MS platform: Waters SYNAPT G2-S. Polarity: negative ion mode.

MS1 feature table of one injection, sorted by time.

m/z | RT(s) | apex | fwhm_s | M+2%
157.028 | 737 | 1.4e2 | 29 | -
662.322 | 740 | 5.1e2 | 15 | -
967.297 | 740 | 3.3e2 | 156 | -
839.168 | 740 | 2.8e2 | 75 | -
239.936 | 740 | 2.3e2 | 58 | -
208.907 | 740 | 2.2e2 | 75 | -
287.077 | 740 | 2.0e2 | 35 | -
160.952 | 740 | 1.8e2 | 35 | -
213.969 | 740 | 1.5e2 | 23 | -
224.718 | 743 | 4.4e2 | 273 | -
245.891 | 743 | 3.2e2 | 232 | -
655.175 | 743 | 1.6e2 | 29 | -
380.015 | 743 | 1.5e2 | 21 | -
495.253 | 743 | 1.4e2 | 29 | -
338.080 | 746 | 2.0e2 | 41 | -
296.909 | 746 | 2.0e2 | 38 | -
654.350 | 746 | 1.9e2 | 23 | -
278.038 | 746 | 1.6e2 | 41 | -
659.153 | 746 | 1.6e2 | 35 | -
537.287 | 746 | 1.4e2 | 20 | -
223.971 | 749 | 1.9e2 | 46 | -
244.991 | 749 | 1.8e2 | 23 | -
197.080 | 749 | 1.7e2 | 38 | -
229.058 | 749 | 1.7e2 | 61 | -
117.884 | 749 | 1.5e2 | 23 | -
270.886 | 749 | 1.2e2 | 23 | -
443.134 | 752 | 2.1e2 | 53 | -
295.063 | 752 | 2.1e2 | 40 | -
378.773 | 752 | 1.7e2 | 29 | -
339.049 | 752 | 1.7e2 | 29 | -
487.109 | 752 | 1.6e2 | 37 | -
843.341 | 757 | 4.2e2 | 17 | -
794.269 | 757 | 3.1e2 | 14 | -
151.977 | 757 | 2.1e2 | 49 | -
789.315 | 757 | 2.1e2 | 81 | -
1065.250 | 757 | 1.9e2 | 125 | -
807.313 | 757 | 1.8e2 | 38 | -
285.063 | 757 | 1.7e2 | 29 | -
166.862 | 757 | 1.6e2 | 26 | -
113.883 | 757 | 1.6e2 | 32 | -
